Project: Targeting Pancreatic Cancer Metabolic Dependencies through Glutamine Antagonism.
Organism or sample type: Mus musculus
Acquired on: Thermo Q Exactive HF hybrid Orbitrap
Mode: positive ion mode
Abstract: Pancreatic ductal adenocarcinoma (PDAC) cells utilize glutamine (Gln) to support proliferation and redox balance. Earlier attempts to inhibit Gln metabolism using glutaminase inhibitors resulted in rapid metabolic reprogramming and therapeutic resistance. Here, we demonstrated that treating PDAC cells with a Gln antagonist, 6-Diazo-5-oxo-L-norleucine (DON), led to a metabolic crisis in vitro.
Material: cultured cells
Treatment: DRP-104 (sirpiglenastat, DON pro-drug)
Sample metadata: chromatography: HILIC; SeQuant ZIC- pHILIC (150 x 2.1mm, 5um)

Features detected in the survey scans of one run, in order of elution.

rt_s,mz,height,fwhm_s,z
1475,121.9042,5.7e4,9,-
1475,226.9042,5.5e4,37,-
1475,78.0177,5.1e4,29,-
1475,406.2021,3.6e4,9,-
1475,121.8602,3.6e4,9,-
1475,77.9925,3.4e4,7,-
1476,487.5686,1.9e5,16,-
1476,129.0050,1.3e5,23,-
1476,121.9134,1.3e5,14,-
1476,121.8975,1.3e5,10,-
1476,77.9958,1.2e5,8,-
1476,78.0325,1.1e5,21,-
1476,78.0195,1.0e5,27,-
1476,121.8618,9.8e4,14,-
1476,121.9072,9.8e4,23,-
1476,404.8856,9.1e4,27,-
1476,78.0162,8.3e4,23,-
1476,121.9029,8.3e4,26,-
1476,413.8714,7.5e4,16,-
1476,297.9210,7.5e4,28,-
1476,121.8841,7.0e4,10,-
1476,699.7692,6.5e4,21,-
1476,121.9194,4.9e4,34,-
1476,273.8334,4.7e4,24,-
1476,77.9939,4.6e4,22,-
1476,77.9840,4.6e4,26,-
1476,357.9884,4.1e4,40,-
1476,253.9311,3.8e4,12,-
1478,398.8838,1.6e5,22,-
1478,128.9704,1.6e5,31,-
1478,78.0090,1.3e5,14,-
1478,932.7013,1.1e5,19,-
1478,77.9971,9.8e4,10,-
1478,78.0187,7.4e4,24,-
1478,835.7551,6.3e4,19,-
1478,78.0073,5.2e4,27,-
1478,316.9064,5.0e4,23,-
1478,250.8912,4.6e4,32,-
1478,121.9298,3.9e4,8,-
1478,228.2319,3.4e4,15,-
1480,561.8271,2.5e5,20,-
1480,539.8450,2.5e5,17,-
1480,128.9683,2.5e5,26,-
1480,583.8089,2.4e5,14,-
1480,968.7740,2.3e5,19,1
1480,234.8519,2.1e5,14,-
1480,78.0104,2.1e5,22,-
1480,497.8537,2.1e5,19,-
1480,78.0220,2.0e5,22,-
1480,77.9999,1.8e5,8,-
1480,727.8186,1.8e5,19,-
1480,236.0723,1.6e5,73,-
1480,121.8998,1.3e5,12,-
1480,804.7294,1.3e5,22,-
1480,948.7654,1.2e5,15,-
1480,729.7908,1.2e5,15,-
1480,784.7315,1.1e5,17,-
1480,455.8631,1.0e5,19,-
1480,340.7665,9.2e4,16,-
1480,121.8709,9.0e4,12,-
1480,78.0170,8.8e4,28,-
1480,447.3462,8.7e4,21,-
1480,572.8186,8.2e4,20,-
1480,78.0143,8.1e4,24,-
1480,689.7737,7.9e4,21,-
1480,910.7199,7.4e4,23,-
1480,946.7922,7.3e4,22,-
1480,359.2392,7.1e4,23,-
1480,824.7628,6.9e4,12,-
1480,78.0258,6.9e4,24,-
1480,121.9104,6.8e4,24,-
1480,78.0035,6.5e4,25,-
1480,121.8725,5.8e4,12,-
1480,121.9215,5.7e4,12,-
1480,888.7114,5.7e4,17,-
1480,582.3387,5.4e4,17,-
1480,624.3291,5.3e4,15,-
1480,78.0288,5.3e4,31,-
1480,78.0284,5.2e4,20,-
1480,93.7266,4.9e4,24,-
1480,129.4034,4.0e4,19,-
1480,332.8677,3.4e4,30,-
1483,707.8101,2.5e5,14,-
1483,466.8541,2.5e5,20,-
1483,634.8180,2.2e5,17,-
1483,826.7376,2.2e5,19,-
1483,234.9812,2.1e5,19,-
1483,928.7549,2.1e5,19,-
1483,694.8454,2.0e5,21,-
1483,643.8360,1.9e5,19,-
1483,274.9910,1.9e5,17,1
1483,274.8270,1.8e5,23,-
1483,610.8634,1.8e5,25,-
1483,848.7195,1.6e5,15,-
1483,976.6642,1.5e5,15,-
1483,213.0358,1.5e5,37,-
1483,875.7728,1.5e5,17,-
1483,731.7510,1.5e5,13,-
1483,791.7914,1.5e5,17,-
1483,77.9869,1.4e5,17,-
